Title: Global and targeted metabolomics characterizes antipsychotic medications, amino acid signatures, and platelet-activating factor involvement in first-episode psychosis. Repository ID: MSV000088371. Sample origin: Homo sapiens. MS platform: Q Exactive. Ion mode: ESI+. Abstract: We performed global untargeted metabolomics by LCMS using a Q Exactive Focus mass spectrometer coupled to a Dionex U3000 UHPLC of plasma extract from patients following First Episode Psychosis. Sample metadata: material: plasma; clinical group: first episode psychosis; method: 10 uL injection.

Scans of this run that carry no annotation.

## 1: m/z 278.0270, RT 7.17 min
56.9651  999; 73.9913  73; 101.9319  35; 213.9860  26; 231.9950  645; 236.0715  346; 237.0744  32; 250.0058  729; 255.0110  178; 273.0221  111

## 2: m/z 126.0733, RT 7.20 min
56.9651  999; 71.9520  111; 75.0262  40; 79.0211  35; 84.9597  995; 93.0367  400; 102.9703  363; 120.9808  196; 126.0733  47

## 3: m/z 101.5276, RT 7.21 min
56.9651  999; 70.0127  31; 79.0179  185; 88.0231  199; 97.0078  42

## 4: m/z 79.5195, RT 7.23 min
53.0026  199; 55.0183  28; 56.9651  999; 61.0110  24; 63.9980  185; 65.0343  22; 67.5101  47; 76.5153  42

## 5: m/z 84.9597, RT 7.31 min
53.0025  106; 56.9652  999; 71.9518  74; 84.9597  336

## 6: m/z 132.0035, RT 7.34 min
53.0026  109; 55.9347  302; 62.9293  301; 72.9372  383; 88.0216  217; 90.9476  281; 93.0369  225; 97.0077  999; 99.0033  493; 122.0192  680

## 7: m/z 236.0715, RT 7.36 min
55.9347  55; 56.9651  999; 57.0701  71; 72.9374  43; 73.9914  142; 91.9235  46; 196.1691  53; 219.7748  42; 231.9953  589; 236.0719  320

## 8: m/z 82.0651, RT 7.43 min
56.9652  999; 71.0292  36; 74.9753  23

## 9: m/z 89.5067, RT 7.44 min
55.9347  254; 56.9651  999; 72.9372  234; 87.0039  39

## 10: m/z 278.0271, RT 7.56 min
56.9651  999; 73.9914  96; 80.9479  28; 149.0235  34; 231.9952  650; 236.0718  290; 250.0059  710; 251.0094  35; 255.0109  143; 273.0218  74

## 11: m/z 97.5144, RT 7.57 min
55.9347  185; 56.9651  999; 72.9372  194; 87.0040  114; 90.9476  97; 96.0095  42

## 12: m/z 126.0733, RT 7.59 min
56.9651  999; 71.9519  114; 75.0262  29; 79.0212  29; 84.9597  989; 93.0367  273; 102.9703  366; 120.9809  194; 126.0736  26

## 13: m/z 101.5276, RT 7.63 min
56.9651  999; 79.0179  127; 88.0231  191; 97.0078  44

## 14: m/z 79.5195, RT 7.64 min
53.0026  217; 53.0389  31; 55.0183  38; 56.9651  999; 63.9979  201; 67.5100  85; 76.5153  48

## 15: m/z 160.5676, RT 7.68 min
50.0155  46; 51.0234  36; 53.0390  43; 56.9651  999; 57.0338  74; 71.9521  36; 95.0492  118; 105.0445  20; 126.0439  34; 142.9963  37

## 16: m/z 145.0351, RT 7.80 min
56.9651  126; 60.0446  48; 62.9293  999; 84.9597  128; 88.0758  77; 97.0077  256; 102.9704  46; 103.9555  46; 121.9662  640; 122.0192  256

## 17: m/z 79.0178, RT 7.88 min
53.0025  53; 56.9651  999; 61.0110  26; 63.9980  143; 64.2564  27; 65.6839  25; 67.4978  25; 67.5099  49; 70.6471  23; 79.0213  149

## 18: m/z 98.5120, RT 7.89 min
55.9348  368; 56.9651  999; 61.9127  66; 72.9372  278; 84.0504  60; 87.0039  123; 90.9476  109

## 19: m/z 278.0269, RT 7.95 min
56.9651  999; 73.9914  33; 74.9754  33; 231.9952  681; 236.0719  281; 237.0748  35; 250.0058  888; 251.0095  35; 255.0105  192; 273.0220  110

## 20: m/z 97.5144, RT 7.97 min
55.9347  197; 56.9651  999; 72.9372  221; 87.0041  121; 90.9478  132

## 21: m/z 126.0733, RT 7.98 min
56.9651  999; 71.9519  111; 79.0210  25; 84.9597  909; 93.0367  202; 102.9703  334; 120.9809  191

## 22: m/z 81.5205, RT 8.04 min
56.9651  999; 74.9755  25

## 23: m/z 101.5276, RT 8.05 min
56.9651  999; 74.9754  23; 79.0179  169; 88.0231  162; 97.0076  31; 97.0286  23

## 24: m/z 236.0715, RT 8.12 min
55.9347  59; 56.9651  999; 72.9371  36; 73.9914  169; 196.1710  57; 231.9951  620; 236.0714  356

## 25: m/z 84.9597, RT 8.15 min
53.0027  110; 56.9651  999; 84.9597  317

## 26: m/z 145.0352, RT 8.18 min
56.9651  107; 60.0447  47; 62.9293  999; 84.9597  91; 88.0757  87; 97.0076  263; 99.0806  38; 102.9707  41; 121.9662  636; 122.0193  235

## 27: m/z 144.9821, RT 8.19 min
56.9652  98; 60.0448  42; 62.9293  999; 84.9597  104; 88.0757  89; 97.0077  246; 99.0805  32; 102.9705  41; 121.9662  699; 122.0192  260

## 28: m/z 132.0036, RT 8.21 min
55.9348  237; 62.9293  425; 72.9371  237; 88.0217  146; 90.9479  236; 93.0365  180; 97.0077  999; 99.0032  417; 121.9663  119; 122.0192  586

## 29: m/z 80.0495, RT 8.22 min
53.0027  510; 55.0183  76; 56.9651  999; 63.9979  266; 80.0495  423

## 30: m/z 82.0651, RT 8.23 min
56.9651  999; 74.9754  24

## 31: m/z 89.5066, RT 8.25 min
55.9347  336; 56.9651  999; 72.9371  343; 87.0042  88

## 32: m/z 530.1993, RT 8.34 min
56.9651  999; 172.9427  92; 190.9533  135; 195.9588  99; 213.9693  117; 425.1301  81; 443.1411  416; 444.1441  51; 484.1677  136; 507.1840  201

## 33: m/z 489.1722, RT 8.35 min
56.9651  999; 172.9426  99; 190.9534  167; 195.9586  65; 213.9690  76; 407.1179  67; 425.1315  108; 443.1411  414; 444.1448  60; 484.1674  132

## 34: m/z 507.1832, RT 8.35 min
56.9651  999; 172.9433  83; 190.9535  107; 195.9594  94; 213.9693  155; 443.1413  392; 444.1444  87; 466.1580  80; 484.1678  163; 507.1855  142

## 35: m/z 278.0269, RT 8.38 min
56.9651  999; 73.9914  61; 213.9848  70; 231.9951  707; 232.9975  92; 236.0716  244; 250.0058  811; 251.0085  64; 255.0116  180; 273.0211  113

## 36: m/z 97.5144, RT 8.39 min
55.9347  209; 56.9651  999; 72.9372  190; 87.0042  135; 90.9476  109

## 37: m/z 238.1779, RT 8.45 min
56.9651  764; 57.0703  43; 73.9915  55; 84.9595  67; 91.9216  45; 196.1688  70; 198.1867  39; 216.0549  111; 231.9957  246; 238.1779  999

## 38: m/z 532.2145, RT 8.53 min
56.9651  999; 172.9426  126; 190.9533  212; 195.9589  200; 213.9694  250; 427.1481  20; 445.1571  171; 486.1854  112; 509.1988  174

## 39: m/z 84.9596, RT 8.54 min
53.0026  107; 56.6423  47; 56.9651  999; 69.7685  52; 84.9596  105

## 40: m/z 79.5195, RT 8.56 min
53.0026  410; 53.0392  39; 55.0184  38; 56.9651  999; 61.0110  29; 61.8612  26; 63.9980  266; 67.5101  53; 68.4453  26; 76.5151  50

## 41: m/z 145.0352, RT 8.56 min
56.9651  85; 57.0702  35; 60.0447  39; 62.9293  999; 84.9598  94; 88.0756  82; 97.0077  241; 99.0804  32; 121.9662  644; 122.0193  207

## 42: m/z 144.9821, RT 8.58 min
56.9651  73; 60.0447  39; 62.9293  999; 84.9597  85; 88.0758  93; 97.0077  246; 99.0804  32; 103.9557  31; 121.9662  603; 122.0192  200

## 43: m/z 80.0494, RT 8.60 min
53.0026  742; 53.0389  46; 55.0182  60; 56.9651  999; 63.9980  229; 80.0495  709

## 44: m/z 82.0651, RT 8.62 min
56.9651  999; 71.0291  21; 74.9754  23

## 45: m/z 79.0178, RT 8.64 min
53.0026  150; 54.7231  21; 55.2493  21; 56.9651  999; 61.0110  30; 62.2955  21; 63.9980  185; 74.9752  22; 76.5152  38; 79.0213  160

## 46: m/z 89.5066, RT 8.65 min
53.9394  24; 55.9347  338; 56.9651  999; 72.9372  349; 79.0181  25; 87.0041  126

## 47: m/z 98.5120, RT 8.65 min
55.9347  115; 56.9651  999; 63.9940  48; 67.0195  53; 72.9372  219; 90.9480  63; 91.0483  52

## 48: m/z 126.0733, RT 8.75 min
56.9651  999; 71.9520  119; 75.0262  21; 84.9597  988; 93.0367  183; 102.9703  350; 120.9809  203

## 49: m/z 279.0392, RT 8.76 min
56.9651  999; 73.9914  47; 149.0235  118; 213.9847  45; 231.9950  671; 232.9989  59; 250.0057  770; 251.0090  101; 255.0105  97; 279.0396  882

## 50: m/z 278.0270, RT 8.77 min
56.9651  999; 73.9915  77; 101.9323  27; 213.9844  53; 231.9951  697; 236.0719  254; 250.0059  860; 251.0077  48; 255.0124  145; 273.0219  95

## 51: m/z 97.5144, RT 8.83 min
55.9348  206; 56.9651  999; 72.9372  179; 87.0044  119; 90.9476  124; 96.0094  27

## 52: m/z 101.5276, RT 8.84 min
56.9651  999; 79.0179  165; 88.0232  177; 97.0285  27

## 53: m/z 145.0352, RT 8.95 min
56.9652  71; 60.0447  37; 62.9293  999; 84.9598  81; 88.0757  90; 97.0076  227; 102.9705  30; 103.9556  35; 121.9662  640; 122.0193  195

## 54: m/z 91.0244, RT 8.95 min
56.9651  999; 65.0387  22; 79.0181  32; 88.0231  25

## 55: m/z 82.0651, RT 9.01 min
56.9651  999; 71.0291  21; 74.9755  22

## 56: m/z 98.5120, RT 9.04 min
55.9070  41; 55.9098  44; 55.9348  216; 56.9651  999; 59.9965  44; 69.9488  46; 72.9373  296; 87.0042  62; 90.9477  79

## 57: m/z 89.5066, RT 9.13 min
55.9347  466; 56.9651  999; 72.9372  484; 87.0038  80

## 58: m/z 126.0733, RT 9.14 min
56.9651  999; 71.9519  115; 75.0262  22; 79.0211  25; 84.9597  921; 93.0367  181; 102.9703  358; 120.9808  221

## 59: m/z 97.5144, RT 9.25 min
55.9347  142; 56.9651  999; 72.9372  166; 87.0041  92; 90.9477  87

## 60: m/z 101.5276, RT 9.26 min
56.9651  999; 79.0179  149; 88.0231  172

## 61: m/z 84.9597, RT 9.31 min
52.8932  48; 53.0026  112; 56.9651  999; 71.9519  93; 84.9597  315

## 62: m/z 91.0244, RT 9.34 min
53.0025  29; 56.9651  999; 58.9610  26; 65.0389  31

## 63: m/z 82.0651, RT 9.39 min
56.9651  999; 74.9753  20

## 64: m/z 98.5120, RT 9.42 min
55.9348  63; 56.9651  999; 72.9372  135; 87.0040  125; 90.0532  61; 90.9477  91

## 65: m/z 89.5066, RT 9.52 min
54.9380  31; 55.9348  447; 56.9652  999; 72.9372  471; 74.9752  31; 79.0183  32; 87.0040  148

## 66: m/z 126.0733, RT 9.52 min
56.9651  990; 71.9520  129; 84.9597  999; 93.0367  174; 102.9703  378; 120.9809  207

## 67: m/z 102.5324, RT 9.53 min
56.9651  999; 79.0180  154; 88.0232  123; 97.0286  25

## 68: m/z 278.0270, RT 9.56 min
56.9651  999; 74.9754  65; 213.9839  63; 231.9952  777; 236.0717  331; 237.0748  63; 250.0058  960; 251.0090  55; 255.0111  201; 273.0219  117

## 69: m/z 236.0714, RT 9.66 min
56.9651  999; 57.0702  84; 73.9915  190; 196.1693  200; 231.9948  482; 236.0718  289

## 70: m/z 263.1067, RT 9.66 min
56.9651  999; 71.9519  77; 72.9598  36; 181.0528  23; 217.0545  31; 217.0747  579; 235.0850  470; 236.0879  35; 240.0901  74; 258.0997  35

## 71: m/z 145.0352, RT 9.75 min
56.9651  65; 60.0447  36; 62.9293  999; 84.9596  57; 88.0757  57; 97.0076  110; 99.0805  20; 103.9553  40; 121.9662  596; 122.0193  111

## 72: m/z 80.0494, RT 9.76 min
53.0026  793; 55.0183  133; 56.9651  999; 61.0107  64; 63.9979  253; 80.0495  631

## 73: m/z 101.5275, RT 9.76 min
56.9651  999; 79.0179  174; 88.0232  198; 97.0284  23

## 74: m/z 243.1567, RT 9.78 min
55.0546  53; 56.9651  999; 71.9520  76; 90.9769  56; 107.9667  217; 219.0902  393; 220.0952  79; 237.1004  384; 238.1036  63; 243.1571  467

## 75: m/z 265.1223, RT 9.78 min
56.9651  999; 71.9520  91; 72.9597  31; 136.0738  40; 219.0904  513; 220.0938  35; 237.1010  640; 238.1046  55; 242.1063  124; 260.1173  91

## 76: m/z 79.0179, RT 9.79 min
53.0026  256; 55.0181  35; 56.9651  999; 63.9980  232; 72.9373  39; 79.0214  234

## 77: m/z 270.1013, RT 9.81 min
56.9651  999; 71.9519  116; 84.9596  131; 93.0366  90; 126.0733  130; 219.0905  431; 237.1010  548; 247.0850  98; 248.1236  225; 265.0962  156

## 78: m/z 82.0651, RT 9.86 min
56.9651  999

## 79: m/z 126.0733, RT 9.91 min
56.9651  999; 57.0703  23; 71.9519  120; 84.9597  885; 93.0367  162; 102.9703  343; 120.9809  217

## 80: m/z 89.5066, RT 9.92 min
55.9347  669; 56.9651  999; 60.9582  27; 70.9418  27; 72.9371  597; 82.9022  23; 84.9385  26; 87.0041  148

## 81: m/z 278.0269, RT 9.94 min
56.9651  999; 73.9913  66; 74.9754  59; 213.9839  66; 231.9951  871; 236.0717  302; 250.0058  963; 251.0090  74; 255.0111  211; 273.0218  127

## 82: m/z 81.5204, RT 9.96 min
56.9651  999; 74.9754  21

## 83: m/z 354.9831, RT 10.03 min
58.9330  261; 59.9905  466; 72.0807  118; 88.0216  200; 116.0527  270; 163.9580  49; 223.9781  66; 225.9756  61; 291.0397  118; 354.9835  999

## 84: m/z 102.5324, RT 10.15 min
56.9651  999; 79.0179  113; 88.0231  147

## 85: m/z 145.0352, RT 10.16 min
56.9651  51; 60.0446  23; 62.9293  999; 71.0492  20; 84.9597  61; 88.0756  51; 97.0077  95; 103.9555  39; 121.9662  662; 122.0192  100

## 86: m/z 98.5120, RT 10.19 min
55.9347  108; 56.9651  999; 72.9372  302; 73.0156  48; 76.9552  48; 87.0040  96

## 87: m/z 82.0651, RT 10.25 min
56.9651  999; 71.0291  20; 74.9755  20

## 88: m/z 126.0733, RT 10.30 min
56.9651  999; 71.9520  123; 84.9597  910; 93.0367  146; 102.9703  390; 120.9809  230

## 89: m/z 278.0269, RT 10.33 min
56.9651  999; 57.0703  117; 73.9914  74; 213.9845  42; 231.9952  828; 236.0716  402; 250.0060  899; 251.0107  66; 255.0108  187; 273.0218  116

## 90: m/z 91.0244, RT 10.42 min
56.9651  999; 65.0389  35; 79.0177  27

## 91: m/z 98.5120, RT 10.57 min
55.9348  105; 56.9652  999; 72.9371  122; 87.0041  59; 90.9480  58; 91.9208  124; 91.9266  100; 94.0832  48

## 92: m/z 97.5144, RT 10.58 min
55.9347  130; 56.9651  999; 72.9372  160; 87.0040  100; 90.9478  76

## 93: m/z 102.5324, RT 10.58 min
56.9651  999; 79.0180  134; 88.0232  148

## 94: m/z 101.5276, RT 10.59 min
56.9651  999; 79.0179  142; 88.0231  198

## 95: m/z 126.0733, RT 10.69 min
56.9651  999; 71.9519  126; 74.9754  20; 84.9597  907; 93.0367  176; 102.9703  366; 120.9808  255

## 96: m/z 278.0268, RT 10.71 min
56.9651  987; 73.9915  67; 149.0237  36; 213.9842  72; 231.9952  801; 236.0717  339; 237.0757  40; 250.0057  999; 255.0113  179; 273.0235  131

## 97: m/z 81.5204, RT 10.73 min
56.9651  999; 74.9755  21

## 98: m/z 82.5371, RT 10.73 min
56.9651  999; 60.9579  42; 71.0292  21

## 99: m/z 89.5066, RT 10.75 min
53.9397  28; 55.9348  540; 56.9651  999; 57.9351  31; 64.9733  26; 71.9402  33; 72.9372  496; 87.0043  72

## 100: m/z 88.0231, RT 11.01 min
53.9394  901; 54.9380  638; 56.9651  999; 65.9889  419; 70.0652  860; 70.9419  621; 71.0492  513
